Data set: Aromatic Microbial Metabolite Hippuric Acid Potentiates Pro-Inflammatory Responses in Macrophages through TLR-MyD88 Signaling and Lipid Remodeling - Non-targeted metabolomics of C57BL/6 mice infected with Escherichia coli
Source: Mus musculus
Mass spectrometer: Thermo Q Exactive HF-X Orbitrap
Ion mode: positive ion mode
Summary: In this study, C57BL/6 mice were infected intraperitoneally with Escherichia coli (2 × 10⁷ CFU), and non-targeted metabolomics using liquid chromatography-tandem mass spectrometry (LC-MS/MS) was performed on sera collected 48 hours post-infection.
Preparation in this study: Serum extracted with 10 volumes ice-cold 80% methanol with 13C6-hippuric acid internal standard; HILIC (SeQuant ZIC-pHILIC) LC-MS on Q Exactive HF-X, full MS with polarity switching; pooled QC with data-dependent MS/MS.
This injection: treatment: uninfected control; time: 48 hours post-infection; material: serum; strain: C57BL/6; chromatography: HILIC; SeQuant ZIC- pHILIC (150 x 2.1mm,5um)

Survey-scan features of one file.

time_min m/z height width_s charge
16.11 517.866 6.4e5 9 -
16.11 528.857 6.2e5 13 -
16.11 665.821 6.1e5 10 -
16.11 696.821 5.6e5 12 -
16.11 85.219 5.4e5 17 -
16.11 448.851 5.4e5 13 -
16.11 747.831 5.4e5 11 -
16.11 603.821 5.3e5 10 -
16.11 634.821 4.6e5 15 -
16.11 605.793 4.4e5 15 -
16.11 129.380 4.3e5 17 -
16.11 561.829 4.3e5 18 -
16.11 684.812 3.5e5 15 -
16.11 166.975 3.3e5 26 -
16.11 538.829 3.0e5 22 -
16.11 447.349 2.8e5 9 -
16.11 583.811 2.6e5 18 -
16.11 582.793 2.4e5 18 -
16.11 54.092 2.3e5 13 -
16.12 130.958 3.7e6 19 -
16.12 610.866 2.6e6 15 1
16.12 314.903 1.7e6 17 -
16.12 173.079 1.4e6 26 -
16.12 601.848 1.2e6 13 -
16.12 58.729 1.2e6 17 -
16.12 466.843 1.1e6 12 -
16.12 413.861 1.1e6 12 -
16.12 559.857 9.6e5 11 -
16.12 348.882 7.4e5 26 -
16.12 359.922 6.1e5 16 -
16.12 664.350 3.6e5 9 -
16.12 645.812 3.5e5 12 -
16.12 282.910 3.1e5 26 -
16.12 580.368 3.0e5 11 -
16.12 432.864 2.9e5 12 -
16.12 111.710 2.4e5 16 -
16.12 625.803 2.4e5 15 -
16.12 274.947 2.4e5 16 -
16.12 625.790 2.4e5 17 -
16.14 486.865 4.8e6 16 -
16.14 530.829 3.1e6 16 1
16.14 326.874 2.2e6 23 -
16.14 341.886 2.2e6 15 -
16.14 393.865 1.5e6 15 -
16.14 621.857 1.5e6 13 -
16.14 694.849 1.4e6 16 -
16.14 447.850 1.1e6 15 -
16.14 685.830 8.8e5 15 -
16.14 319.904 8.6e5 16 -
16.14 499.829 6.9e5 15 -
16.14 354.896 6.8e5 13 -
16.14 420.868 6.4e5 10 -
16.14 527.887 6.1e5 17 -
16.14 550.838 5.6e5 13 -
16.14 475.875 4.5e5 13 -
16.14 444.874 4.4e5 9 -
16.14 320.905 4.3e5 12 -
16.14 656.803 4.1e5 12 -
16.14 425.868 3.9e5 16 -
16.14 276.941 3.7e5 19 -
16.14 718.803 3.6e5 9 -
16.14 209.973 3.3e5 18 -
16.14 95.217 2.9e5 18 -
16.14 707.812 2.9e5 15 -
16.14 662.830 2.4e5 18 -
16.16 592.804 2.8e6 15 -
16.16 128.958 2.5e6 12 -
16.16 128.942 1.6e6 7 -
16.16 435.856 1.5e6 13 -
16.16 392.846 1.5e6 22 -
16.16 128.967 8.6e5 4 -
16.16 168.952 5.6e5 17 -
16.16 455.865 5.2e5 13 -
16.16 234.927 5.0e5 18 -
16.16 398.886 4.6e5 17 -
16.16 169.980 4.4e5 18 -
16.16 498.810 3.8e5 19 -
16.16 594.802 3.1e5 6 -
16.16 102.974 3.1e5 16 -
16.16 168.928 3.0e5 18 -
16.16 509.850 2.7e5 11 -
16.16 79.724 2.3e5 17 -
16.18 494.865 5.1e5 21 -
16.18 190.954 4.3e5 7 -
16.18 64.015 4.0e5 13 -
16.18 488.844 3.6e5 11 -
16.18 464.858 2.8e5 16 -
16.18 340.870 2.8e5 7 -
16.20 495.884 3.2e5 17 -
16.22 261.131 3.2e5 21 -
16.22 128.529 2.6e5 6 -
16.24 396.875 6.5e5 10 -
16.24 568.785 4.5e5 10 -
16.24 202.925 2.5e5 9 -
16.26 290.885 4.9e6 10 1
16.26 356.856 2.9e6 10 -
16.26 462.821 1.1e6 11 -
16.26 502.813 6.5e5 10 -
16.26 542.858 5.2e5 11 -
16.26 682.826 2.6e5 6 -
